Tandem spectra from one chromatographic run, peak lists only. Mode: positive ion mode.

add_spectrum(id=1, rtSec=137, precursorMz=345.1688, peakList=[(125.0595,202),(138.9740,181),(139.1641,228),(153.0581,249),(185.0801,1000),(186.0995,192),(199.9595,212),(211.0826,254),(217.0996,233),(226.0805,207),(269.9849,238),(282.0646,249),(287.0628,187),(298.9604,228),(311.1277,254),(311.2470,202),(343.1154,249),(343.2202,311)])

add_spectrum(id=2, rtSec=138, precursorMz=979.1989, peakList=[(175.9824,207),(185.0748,201),(206.0608,249),(245.7692,213),(312.9379,213),(369.0116,219),(388.0115,249),(413.0507,225),(501.1573,1000),(502.1658,544),(527.0400,207),(550.7831,325),(689.0695,272),(728.3097,225),(807.1130,219),(812.3623,254),(933.9918,219),(937.3092,207)])

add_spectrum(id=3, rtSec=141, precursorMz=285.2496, peakList=[(79.9879,580),(135.9851,518),(151.9840,568),(157.0996,605),(215.2006,518),(216.2118,530),(231.1045,457),(241.0469,444),(243.0283,518),(248.0641,407),(251.1136,383),(258.1021,370),(263.0585,469),(266.2375,395),(269.2559,580),(283.1509,1000),(283.1883,901),(283.2686,481)])

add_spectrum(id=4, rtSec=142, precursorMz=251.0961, peakList=[(98.1070,551),(112.0303,782),(130.0665,539),(151.0557,590),(153.9826,667),(178.0606,680),(191.0783,654),(193.0694,577),(204.9310,680),(207.0388,693),(207.1418,629),(209.0767,564),(212.9675,615),(217.1991,615),(228.9949,654),(232.0757,1000),(233.0827,590),(233.1146,551)])

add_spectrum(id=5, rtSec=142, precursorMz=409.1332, peakList=[(95.0874,686),(108.8788,118),(168.1649,118),(193.0418,549),(209.0479,588),(236.9738,706),(255.2043,588),(256.9206,471),(261.2511,1000),(268.2708,882),(271.1368,686),(299.8072,118),(341.2476,569),(347.0582,1000),(349.9372,706),(407.1266,274),(407.1708,1000)])

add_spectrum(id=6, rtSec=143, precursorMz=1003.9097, peakList=[(384.1442,356),(409.1845,398),(642.0912,322),(663.4902,491),(692.3585,449),(748.8158,322),(809.3980,331),(813.5361,339),(814.2685,322),(868.5556,356),(873.8594,331),(893.0942,390),(917.9926,356),(942.0421,339),(943.9816,1000),(944.5968,398),(973.1385,407),(986.9809,356)])

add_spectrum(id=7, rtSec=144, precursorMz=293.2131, peakList=[(79.0546,101),(123.0536,120),(136.0756,109),(139.0438,156),(139.8643,134),(158.1288,115),(159.1213,126),(160.1354,1000),(166.0606,115),(189.0235,117),(199.1833,87),(220.0943,115),(226.0443,156),(247.0434,117),(252.9489,95),(268.9947,148),(273.2148,162),(291.2142,92)])

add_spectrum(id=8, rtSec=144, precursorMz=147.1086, peakList=[(97.9946,277),(108.0870,289),(111.1034,302),(114.0911,264),(120.1102,667),(129.0743,296),(129.1153,1000),(133.9622,82),(141.1451,245)])

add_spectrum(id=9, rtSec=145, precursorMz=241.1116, peakList=[(111.9461,425),(123.0779,413),(132.1010,425),(133.0679,600),(153.0974,587),(157.0697,425),(161.1004,462),(166.0375,675),(180.1244,563),(189.0919,487),(197.1312,1000),(207.1363,487),(223.1278,487),(225.0432,425),(225.1118,425),(225.1477,413),(233.2696,637),(239.0860,413)])

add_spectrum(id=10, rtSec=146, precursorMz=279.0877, peakList=[(93.0744,857),(110.8665,771),(113.9976,615),(118.0679,857),(123.0448,643),(141.0932,686),(168.0049,615),(177.9305,700),(178.1668,829),(187.0888,700),(189.0308,714),(193.0943,714),(194.0328,700),(213.0808,857),(217.0114,686),(219.0653,786),(222.0887,1000),(258.0766,872)])

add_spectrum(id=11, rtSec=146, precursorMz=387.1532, peakList=[(95.0882,225),(107.8617,172),(117.0733,242),(119.0907,194),(144.8836,247),(149.0981,189),(166.9697,216),(186.0532,181),(189.1221,216),(207.1018,229),(207.1376,1000),(222.0857,176),(341.0345,216),(343.1287,220),(359.1960,176),(372.2296,194),(374.1321,167),(385.2888,216)])

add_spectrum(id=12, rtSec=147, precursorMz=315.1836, peakList=[(80.0770,449),(151.0460,1000),(155.1082,500),(172.0970,428),(191.1415,653),(203.1375,449),(214.1394,622),(219.1051,428),(235.0357,428),(248.0439,378),(256.2704,337),(257.9647,378),(261.1418,459),(265.1412,388),(300.1380,490),(313.0750,418),(313.1313,408),(313.1630,347)])

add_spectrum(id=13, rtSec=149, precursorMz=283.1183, peakList=[(79.9594,310),(99.1107,379),(103.0759,266),(140.1186,227),(148.8844,261),(149.1370,231),(157.1220,217),(157.9837,222),(177.0423,256),(177.0952,286),(187.1649,217),(195.1792,266),(210.0733,236),(222.9940,236),(262.7938,236),(265.1421,241),(281.1339,1000),(283.1175,822)])

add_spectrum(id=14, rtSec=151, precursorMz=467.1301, peakList=[(101.0656,658),(130.0641,695),(151.0396,585),(158.0962,536),(167.0878,585),(223.0949,585),(243.0871,524),(287.1508,500),(287.9531,524),(323.0504,744),(344.0431,707),(350.1342,683),(368.9880,597),(370.6642,500),(376.9198,512),(465.0475,756),(465.1205,683),(465.2836,1000)])

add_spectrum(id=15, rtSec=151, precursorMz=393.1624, peakList=[(142.9760,600),(146.0763,716),(151.0458,883),(162.0285,700),(208.0936,633),(217.0171,600),(236.9675,783),(253.0596,583),(272.3141,766),(296.8647,600),(329.9215,650),(331.0068,1000),(339.0526,800),(339.6831,650),(353.9724,533),(370.2046,650),(372.7897,816),(377.2715,716)])

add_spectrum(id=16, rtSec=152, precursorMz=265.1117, peakList=[(116.0741,739),(117.0731,800),(128.0679,800),(130.0822,800),(131.0144,662),(133.0677,784),(146.1003,754),(151.1583,908),(155.1129,677),(161.1002,677),(176.0850,662),(209.1138,615),(212.0679,846),(221.2263,662),(222.0083,769),(222.0410,677),(224.8967,600),(251.0947,1000)])

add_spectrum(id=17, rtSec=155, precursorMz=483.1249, peakList=[(115.8577,484),(129.1014,473),(137.0639,581),(154.1332,452),(158.9983,559),(181.0709,462),(303.0060,441),(305.1992,548),(315.1228,1000),(321.0685,484),(365.4417,559),(379.8695,452),(383.0760,441),(389.1760,462),(425.0956,548),(441.1929,452),(480.6945,484),(480.9476,602)])

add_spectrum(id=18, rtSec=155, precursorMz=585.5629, peakList=[(137.0615,871),(218.0796,790),(225.1391,936),(230.1012,742),(273.1456,710),(280.1290,855),(294.9923,839),(351.1627,726),(353.1755,1000),(365.1336,807),(372.3672,710),(385.0962,726),(397.6977,887),(436.0501,903),(480.2147,710),(495.2974,823),(549.2889,790),(550.6188,855)])

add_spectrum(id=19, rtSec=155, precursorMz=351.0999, peakList=[(98.0990,1000),(138.1025,115),(189.8670,115),(219.0151,846),(245.9748,904),(251.7635,500),(293.1019,962),(293.2143,731),(295.1393,769),(310.1556,577),(333.0919,827),(349.2226,789)])

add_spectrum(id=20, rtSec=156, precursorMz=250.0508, peakList=[(133.9691,796),(179.0416,1000),(183.1090,685),(190.0069,870),(197.1524,666),(203.0664,629),(204.0061,703),(205.0848,555),(209.0794,611),(209.1110,629),(214.0956,963),(217.0934,1000),(217.1989,204),(231.1256,703),(248.0752,944)])

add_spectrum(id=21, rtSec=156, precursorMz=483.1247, peakList=[(110.0154,370),(133.0724,339),(137.0664,850),(185.0800,354),(187.1051,323),(268.0816,354),(271.0974,386),(308.1160,473),(310.1137,347),(315.1228,1000),(323.0863,339),(359.6900,473),(383.1229,347),(394.1105,370),(401.9952,331),(440.1195,323),(467.0970,409),(480.2047,378)])

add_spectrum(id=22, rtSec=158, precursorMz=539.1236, peakList=[(137.0640,705),(139.9986,623),(146.9967,787),(175.0727,721),(229.9807,853),(241.9438,639),(247.0936,721),(251.1357,689),(280.1326,721),(306.0343,1000),(332.1884,656),(387.2042,639),(416.3896,721),(452.2970,787),(455.1327,672),(467.2607,820),(498.5063,902),(524.3613,672)])

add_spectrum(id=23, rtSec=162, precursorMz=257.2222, peakList=[(123.0822,727),(144.0917,1000),(167.1340,655),(181.0949,872),(187.1730,745),(197.0777,618),(199.0990,636),(203.1401,764),(203.9407,636),(211.1416,745),(213.0137,636),(215.2004,764),(216.0419,891),(217.0112,800),(240.1115,945),(240.1331,764),(254.9529,909),(255.1174,927)])

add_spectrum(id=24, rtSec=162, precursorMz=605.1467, peakList=[(116.0699,707),(181.1272,603),(205.0506,586),(213.1300,603),(221.1080,690),(249.1182,776),(301.0659,672),(302.0854,896),(415.0625,724),(446.2986,655),(454.1013,810),(464.2455,845),(494.1201,621),(568.1738,1000),(587.0548,690),(596.9659,845),(602.2236,862),(603.1811,724)])

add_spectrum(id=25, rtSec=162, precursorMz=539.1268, peakList=[(155.0659,689),(163.0866,759),(199.0766,759),(219.8375,724),(253.1483,741),(292.1624,827),(295.1238,896),(327.9907,793),(330.2940,741),(345.1514,793),(363.0491,724),(379.0361,741),(393.1471,896),(401.0620,741),(427.1824,879),(452.1274,810),(498.4976,759),(519.5237,1000)])

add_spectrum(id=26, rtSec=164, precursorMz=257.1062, peakList=[(99.1127,791),(109.9966,500),(111.0761,581),(117.0969,791),(153.1245,565),(156.8802,290),(161.0272,678),(167.1496,678),(177.1297,1000),(179.1056,645),(184.0959,791),(205.0763,758),(216.1299,775),(217.0290,629),(255.1209,710)])

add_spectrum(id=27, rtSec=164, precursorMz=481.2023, peakList=[(113.8723,656),(139.0795,594),(140.0244,719),(205.0877,610),(215.1306,610),(225.1083,735),(239.1291,656),(255.0803,641),(263.0867,703),(281.1459,703),(296.1008,578),(311.0992,610),(315.0851,688),(338.1374,1000),(359.0789,578),(452.1699,719),(475.1091,594),(478.2416,735)])

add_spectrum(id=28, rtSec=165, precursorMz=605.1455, peakList=[(147.0399,530),(190.0836,530),(203.1004,566),(249.1307,699),(251.1228,566),(255.0356,627),(258.1402,820),(267.1257,530),(269.1316,651),(298.0385,506),(381.4030,711),(395.0669,566),(398.1302,518),(557.1989,627),(566.7657,603),(596.5865,518),(603.2086,1000),(603.5573,820)])

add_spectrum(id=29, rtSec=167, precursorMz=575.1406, peakList=[(121.0311,697),(140.0714,697),(169.0535,732),(188.9932,804),(198.8941,750),(262.9905,768),(267.1212,625),(287.0454,678),(307.1133,697),(314.0825,625),(331.1153,857),(356.7972,697),(365.0537,893),(406.9696,875),(407.0860,1000),(417.1610,678),(468.3146,982),(572.6887,982)])

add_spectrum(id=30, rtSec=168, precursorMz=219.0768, peakList=[(92.0616,251),(109.1010,238),(131.0851,190),(146.0811,186),(150.0204,169),(153.0973,195),(157.0679,156),(174.9883,242),(177.0157,165),(177.0925,212),(177.9568,225),(180.9477,160),(187.7997,165),(189.0925,225),(192.1110,190),(201.0932,238),(204.1141,216),(217.1079,1000)])

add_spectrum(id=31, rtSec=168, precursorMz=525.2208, peakList=[(95.0175,561),(162.1020,429),(174.0734,1000),(177.9940,571),(182.0522,408),(187.1022,408),(199.0569,490),(201.0886,541),(281.1424,470),(282.1509,500),(314.8977,429),(325.0837,694),(335.1943,408),(365.1412,531),(393.0681,490),(490.2923,480),(506.3190,449),(523.2222,571)])

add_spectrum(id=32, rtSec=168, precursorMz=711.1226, peakList=[(157.0995,700),(189.9986,867),(198.1315,901),(250.0455,967),(276.9441,634),(296.8579,750),(365.0765,667),(367.1746,1000),(377.0280,634),(386.9571,650),(531.4476,667),(533.1463,684),(543.2425,634),(556.6542,817),(562.9396,750),(614.6171,733),(651.1686,667),(653.1810,733)])

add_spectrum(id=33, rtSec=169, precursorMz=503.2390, peakList=[(181.0548,682),(264.0889,556),(277.1097,635),(283.1613,651),(291.9956,921),(309.1821,572),(339.1222,635),(343.1652,778),(399.0400,556),(413.2562,651),(444.7864,1000),(447.0261,730),(483.0795,667),(484.2130,635),(499.8604,635),(500.2045,826),(501.0713,714),(501.2852,588)])

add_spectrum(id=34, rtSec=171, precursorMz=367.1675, peakList=[(127.0387,422),(151.1168,478),(161.9855,633),(178.9164,433),(210.0502,600),(216.1064,467),(236.0372,533),(286.1763,467),(292.0433,411),(308.9862,500),(310.1696,467),(321.0685,478),(325.1569,389),(353.2241,566),(364.1836,389),(365.1400,1000),(365.1936,722),(367.1641,622)])

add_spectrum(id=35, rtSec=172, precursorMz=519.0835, peakList=[(140.0714,563),(182.0575,594),(191.0807,547),(191.1137,1000),(213.1269,609),(219.1092,531),(241.9248,719),(256.0183,547),(265.1019,641),(273.0862,609),(322.7069,656),(346.1056,719),(348.6907,766),(403.1087,734),(419.0854,641),(448.9844,969),(456.3129,641),(499.2775,656)])

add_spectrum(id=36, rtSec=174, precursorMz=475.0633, peakList=[(103.0638,750),(118.0743,556),(177.1163,584),(181.0564,708),(212.0738,584),(223.0801,597),(297.0259,945),(297.1459,1000),(301.0417,569),(312.1036,597),(319.1565,569),(349.2299,597),(375.0677,569),(392.1533,569),(393.9997,653),(413.0904,625),(448.7317,597),(473.2087,639)])

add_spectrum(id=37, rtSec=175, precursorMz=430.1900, peakList=[(98.0576,518),(102.0964,435),(173.0771,471),(181.0548,424),(206.0747,435),(216.0332,647),(216.1221,1000),(230.0619,459),(230.1071,518),(242.1416,683),(246.3119,412),(255.1659,435),(296.0458,553),(299.2042,435),(324.9093,424),(343.1209,435),(367.2279,506),(377.2366,518)])

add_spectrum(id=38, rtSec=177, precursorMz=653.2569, peakList=[(155.1203,718),(205.9261,551),(223.9903,551),(226.1308,794),(231.1405,692),(237.1573,577),(297.9901,577),(301.1588,615),(343.1022,551),(367.2162,654),(395.1140,1000),(409.1843,551),(418.2751,577),(421.3412,628),(542.4354,705),(553.9058,577),(567.1159,590),(593.1789,602)])

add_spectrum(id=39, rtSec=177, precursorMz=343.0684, peakList=[(94.0462,292),(118.8908,273),(145.0319,312),(150.1836,292),(151.0775,273),(156.0287,416),(161.0547,279),(163.0864,266),(167.0696,305),(181.0525,1000),(182.0870,325),(199.0708,279),(267.1203,331),(281.0988,279),(301.0794,338),(313.1202,331),(325.0969,318),(341.2691,292)])

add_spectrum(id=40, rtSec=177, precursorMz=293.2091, peakList=[(98.9858,353),(99.0472,377),(125.1059,275),(140.1114,317),(141.0646,311),(150.1617,263),(151.0604,263),(160.1355,1000),(189.0725,317),(201.1736,287),(215.1478,275),(232.8985,299),(237.0837,329),(251.1920,317),(274.2185,270),(277.1336,275),(284.0894,287),(291.0809,281)])

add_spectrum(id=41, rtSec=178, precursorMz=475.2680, peakList=[(110.0717,729),(133.0815,797),(140.0479,644),(226.0890,678),(227.1645,712),(257.1245,763),(279.1427,797),(280.1323,695),(309.0456,763),(325.1676,695),(331.1516,644),(355.1602,831),(369.1256,678),(383.4382,1000),(402.2663,983),(404.9929,763),(410.7156,831),(434.1116,661)])

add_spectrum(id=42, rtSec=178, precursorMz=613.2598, peakList=[(107.0509,635),(143.0046,690),(186.1290,649),(198.0643,554),(225.0967,568),(251.0125,608),(281.1624,568),(349.1890,595),(351.3192,608),(356.9814,798),(389.1130,541),(443.7252,541),(525.0308,554),(609.9147,730),(611.0996,771),(611.3112,1000),(611.7590,622),(613.2562,716)])

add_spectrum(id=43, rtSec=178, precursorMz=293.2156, peakList=[(133.0769,213),(142.1220,247),(160.1340,1000),(163.1145,199),(166.0964,190),(171.0282,218),(179.0735,237),(179.1081,223),(181.0602,223),(206.0690,237),(211.0839,232),(235.0232,237),(248.8512,199),(271.1103,289),(277.1163,209),(283.0541,218),(284.0728,209),(291.2315,190)])

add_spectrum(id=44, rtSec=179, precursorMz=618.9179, peakList=[(110.0717,541),(163.0688,506),(167.0698,565),(186.0802,612),(222.1271,506),(229.1363,529),(376.1360,541),(379.1756,494),(386.0809,482),(451.2477,659),(458.9867,518),(478.2457,612),(530.1227,494),(545.2760,576),(605.7986,1000),(615.2736,588),(615.3458,518),(617.2587,494)])

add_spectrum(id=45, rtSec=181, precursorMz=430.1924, peakList=[(115.0431,468),(123.1131,383),(141.1096,468),(173.0824,457),(180.1189,404),(183.9716,468),(216.1252,1000),(234.0054,372),(253.1768,468),(271.0972,394),(307.1490,404),(321.1183,521),(359.1013,436),(366.0886,489),(400.1180,383),(427.1494,468),(428.2523,415),(428.3676,426)])

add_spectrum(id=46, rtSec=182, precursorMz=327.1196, peakList=[(124.9925,371),(167.0801,388),(177.0978,354),(180.0495,569),(214.0665,354),(220.0854,354),(245.1578,388),(247.2404,440),(265.1475,371),(267.2625,578),(268.1597,388),(282.0942,362),(282.1744,422),(285.2782,1000),(291.2006,362),(293.2143,388),(325.1031,371),(325.2051,543)])

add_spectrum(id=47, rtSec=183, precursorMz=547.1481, peakList=[(109.0698,232),(130.0414,271),(165.7939,287),(204.1369,254),(267.1584,387),(277.0865,276),(282.2780,254),(285.1317,1000),(285.2177,276),(295.0504,221),(305.1366,271),(316.1420,238),(406.0910,249),(526.5002,287),(529.3029,232),(532.2325,221),(545.2063,221),(545.2689,458)])

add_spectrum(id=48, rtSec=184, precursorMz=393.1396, peakList=[(109.1073,803),(122.0644,667),(131.0897,803),(149.0253,652),(227.0596,667),(251.1640,773),(269.7230,727),(271.0941,727),(271.9367,970),(282.0976,742),(303.1170,576),(306.1003,637),(309.1472,545),(324.0743,606),(337.0880,682),(349.0963,1000),(371.9105,682),(391.1650,621)])

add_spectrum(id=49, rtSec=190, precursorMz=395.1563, peakList=[(99.0454,462),(131.1603,415),(137.0662,547),(154.9173,415),(155.0759,406),(167.0673,500),(210.1108,557),(224.2617,396),(237.9734,406),(268.8576,491),(275.0235,425),(297.0946,415),(305.1610,434),(316.9776,443),(334.1787,396),(335.0706,453),(350.2461,462),(393.1925,1000)])

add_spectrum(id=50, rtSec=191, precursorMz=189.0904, peakList=[(95.9528,341),(97.8863,442),(108.9390,287),(125.9912,310),(126.1051,357),(135.0770,349),(143.1094,333),(145.9297,256),(149.9620,186),(150.9725,109),(153.0924,279),(160.0262,395),(160.0891,318),(167.9764,388),(171.1033,1000),(172.1071,403),(173.1060,295),(175.0041,310)])

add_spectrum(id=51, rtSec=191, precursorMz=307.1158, peakList=[(107.0489,778),(107.0736,333),(119.0841,852),(151.0997,426),(158.0512,1000),(194.1297,815),(194.1547,500),(215.0925,408),(234.0877,648),(235.7897,963),(245.0706,982),(268.1044,648),(277.1396,500),(305.1331,815)])

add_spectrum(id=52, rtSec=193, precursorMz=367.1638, peakList=[(123.0845,500),(126.0315,394),(147.1172,344),(187.0915,353),(211.1332,246),(235.0905,295),(236.1199,475),(269.0926,320),(286.0452,434),(301.0971,344),(332.9286,451),(337.0990,271),(341.2365,385),(352.9251,246),(365.1364,353),(365.1575,312),(365.1927,1000),(367.1674,394)])

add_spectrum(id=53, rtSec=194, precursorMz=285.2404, peakList=[(131.0093,707),(167.0802,1000),(169.1235,707),(193.0666,707),(217.1550,810),(223.1040,810),(225.1447,966),(230.0349,793),(238.9783,810),(245.0333,966),(261.0323,655),(265.1368,759),(265.2513,896),(265.9128,966),(267.1148,655),(271.1236,793),(283.0811,741),(283.2787,724)])

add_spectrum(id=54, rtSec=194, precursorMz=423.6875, peakList=[(137.1012,702),(225.0790,716),(245.0769,746),(284.1804,597),(305.0429,970),(313.0326,776),(322.2142,582),(323.1472,642),(382.2470,672),(386.0771,955),(395.2225,597),(397.1305,687),(405.4619,1000),(415.2086,716),(420.0479,612),(421.1498,746),(421.2029,702),(421.3622,761)])

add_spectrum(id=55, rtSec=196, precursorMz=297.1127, peakList=[(98.9800,284),(102.8781,308),(103.0578,337),(106.0548,266),(107.0502,562),(120.9874,284),(133.0648,1000),(134.0705,461),(137.0616,361),(147.0810,331),(154.0789,290),(237.0963,414),(245.1111,272),(257.0928,284),(257.2476,296),(258.2459,302),(261.1255,284),(280.1461,361)])

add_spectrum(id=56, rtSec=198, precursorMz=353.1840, peakList=[(141.0624,429),(160.1295,539),(221.0815,550),(229.0822,418),(237.1119,352),(264.0891,374),(266.0946,616),(292.0468,418),(293.1334,1000),(298.8947,483),(315.0462,352),(323.0864,352),(328.0377,418),(330.1784,451),(331.3148,462),(336.2227,385),(351.1769,659),(351.2133,418)])

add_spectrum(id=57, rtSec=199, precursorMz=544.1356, peakList=[(104.0764,239),(123.0072,252),(125.0662,230),(139.0443,217),(153.0580,204),(181.0529,1000),(199.0578,339),(301.0868,209),(325.0944,356),(343.1010,469),(345.0887,213),(375.0988,230),(404.2127,244),(487.7027,209),(502.1503,222),(507.2691,239),(537.2762,304),(542.2416,213)])

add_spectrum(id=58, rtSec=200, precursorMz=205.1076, peakList=[(85.0375,178),(105.9217,235),(111.8976,137),(114.9749,168),(116.9140,140),(119.0668,143),(124.0334,159),(125.9893,140),(145.1040,149),(146.0572,133),(158.0538,146),(176.1353,143),(178.1210,1000),(179.1255,365),(185.0719,137),(193.0721,165),(196.1367,159),(199.1384,149)])

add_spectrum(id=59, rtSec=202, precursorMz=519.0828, peakList=[(80.9518,741),(153.0948,862),(181.0495,655),(182.0523,879),(191.1497,896),(276.8878,758),(333.1609,620),(339.1187,672),(347.1617,724),(357.1282,1000),(360.0977,638),(405.2213,620),(407.2508,638),(451.9243,586),(473.9601,862),(478.5765,896),(516.2451,758),(517.1860,707)])

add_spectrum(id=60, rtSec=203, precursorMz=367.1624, peakList=[(125.0616,767),(167.0699,603),(221.1585,630),(227.1977,603),(239.1692,561),(252.1298,739),(268.0166,548),(274.1795,712),(293.1635,589),(309.1728,671),(317.0274,507),(323.2189,520),(331.0035,548),(333.1575,575),(349.2026,1000),(365.1284,671),(365.1992,548),(365.2257,548)])

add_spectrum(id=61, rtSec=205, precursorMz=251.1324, peakList=[(103.0983,923),(107.0923,865),(143.0500,673),(145.1257,865),(149.0667,1000),(167.0340,750),(168.9788,788),(170.0202,635),(178.0739,885),(184.1231,673),(193.1165,731),(200.0692,423),(201.1232,885),(205.0907,788),(230.9898,1000),(232.0798,635),(234.9839,846),(249.1457,904)])

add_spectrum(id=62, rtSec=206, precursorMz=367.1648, peakList=[(157.0199,381),(201.1288,419),(207.1018,438),(210.8182,457),(241.0903,609),(251.1238,790),(273.1031,381),(293.0817,505),(293.2930,514),(295.0609,533),(306.1423,409),(309.1625,1000),(311.0362,428),(325.0963,381),(331.2027,419),(362.9887,419),(365.1544,400),(365.1995,714)])

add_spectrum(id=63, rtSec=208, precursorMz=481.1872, peakList=[(137.0664,821),(197.0907,804),(217.0497,821),(221.0699,821),(255.0520,1000),(293.1569,911),(295.1774,786),(297.1019,804),(337.1469,786),(364.9594,911),(374.0863,786),(374.1671,804),(379.0213,911),(388.0586,786),(433.1801,804),(454.1233,821),(456.6542,982),(477.2505,804)])

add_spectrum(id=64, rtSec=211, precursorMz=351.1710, peakList=[(207.0591,485),(215.0755,794),(218.1741,617),(235.0909,647),(236.0989,794),(245.9597,1000),(269.1714,559),(273.0969,647),(290.1020,588),(293.1230,632),(293.1468,515),(296.8929,617),(299.1602,544),(310.9348,529),(311.1243,779),(331.1995,500),(335.2206,574),(349.1996,603)])

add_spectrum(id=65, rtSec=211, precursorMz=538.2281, peakList=[(125.0551,386),(129.0248,435),(149.0669,386),(209.8373,414),(254.1186,372),(272.2025,1000),(295.0579,407),(340.9394,428),(342.1383,372),(352.9108,338),(370.9371,379),(433.1720,345),(499.6659,366),(510.0046,407),(527.3168,352),(527.8111,559),(535.7837,366),(536.3089,345)])

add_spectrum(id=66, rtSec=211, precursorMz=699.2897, peakList=[(87.9485,516),(91.1115,570),(121.0445,559),(195.1156,548),(201.1234,538),(225.0824,602),(259.0529,484),(365.1763,505),(365.2029,613),(431.1780,495),(437.2362,527),(528.1282,581),(542.6549,505),(589.0587,462),(661.8315,570),(696.8790,817),(697.4058,1000),(697.5425,484)])

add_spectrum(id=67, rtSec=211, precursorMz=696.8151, peakList=[(152.0751,750),(173.0750,683),(183.0744,733),(222.1157,750),(257.1220,700),(291.0552,817),(333.0454,866),(351.2195,783),(367.2174,700),(394.9690,817),(400.3578,950),(477.6899,1000),(493.2148,717),(636.5474,866),(645.2576,700),(671.2640,766),(688.8871,733),(693.8893,766)])

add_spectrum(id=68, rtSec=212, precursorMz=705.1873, peakList=[(103.0579,260),(165.1441,331),(181.0504,1000),(182.0499,296),(195.1323,331),(199.0770,503),(211.0323,278),(221.1144,290),(238.1550,308),(250.9153,296),(267.0665,243),(342.7937,254),(343.1105,562),(383.0378,266),(453.1571,296),(564.6750,290),(611.0666,343),(684.3348,308)])

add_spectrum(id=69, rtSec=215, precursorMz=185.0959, peakList=[(97.9711,407),(107.0429,566),(113.0288,442),(113.9658,496),(132.8706,221),(141.9596,327),(145.1055,1000),(145.9275,381),(148.9623,53),(163.1173,487),(163.1351,372),(168.9762,434),(183.1011,540)])

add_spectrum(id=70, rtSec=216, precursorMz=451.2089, peakList=[(93.0725,467),(181.0551,587),(191.0756,630),(235.0907,652),(285.2718,522),(293.0681,652),(307.0936,467),(317.0594,533),(332.0688,543),(336.1390,598),(381.1975,457),(394.1819,652),(414.2606,457),(428.4547,609),(433.2542,1000),(435.2822,565),(449.2046,717),(449.2527,641)])

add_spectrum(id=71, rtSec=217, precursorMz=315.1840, peakList=[(142.9405,706),(168.1133,879),(205.0992,551),(216.1066,603),(232.0950,844),(244.0874,706),(265.1964,827),(271.9665,896),(273.1064,655),(277.2144,741),(281.1728,896),(294.1934,724),(295.1964,586),(299.1564,655),(299.1943,1000),(300.1175,793),(313.1455,741),(313.2688,672)])

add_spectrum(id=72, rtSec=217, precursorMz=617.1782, peakList=[(94.0407,577),(129.1105,746),(135.0865,662),(145.0731,634),(271.1011,648),(291.1163,662),(297.0506,577),(305.1199,760),(309.1968,760),(337.0886,605),(339.1780,577),(390.1195,676),(420.2322,774),(451.0881,577),(486.2217,605),(603.1775,774),(613.0754,1000),(614.7468,732)])

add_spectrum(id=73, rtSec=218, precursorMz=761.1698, peakList=[(93.0937,229),(131.0489,220),(133.0864,220),(176.0300,234),(181.0535,640),(241.0844,224),(259.0779,238),(263.0912,234),(265.1166,243),(267.9323,294),(315.0821,257),(343.0981,1000),(347.6855,238),(385.1009,266),(401.1619,224),(532.5642,243),(563.1912,229),(743.2511,360)])

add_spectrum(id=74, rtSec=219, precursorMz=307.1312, peakList=[(107.0492,287),(130.0464,357),(131.0545,775),(132.0692,372),(133.0657,333),(133.0957,395),(158.0742,279),(159.0815,326),(173.0987,279),(187.1042,310),(189.1307,403),(214.1311,333),(229.0948,465),(229.1580,558),(233.0999,481),(275.2619,318),(289.1032,558),(305.1523,1000)])

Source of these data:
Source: Homo sapiens
Instrument: maXis
Preparation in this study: Moist swabs (50% ethanol), extracted in ethanol-water (1:1); reverse-phase C18 LC, ESI positive, Bruker maXis Impact MS/MS.
Sample: extract: ethanol-water (1:1); material: skin swab; clinical group: healthy; method: electrospray ionization (positive), C18 reverse phase, maXis Impact
Project: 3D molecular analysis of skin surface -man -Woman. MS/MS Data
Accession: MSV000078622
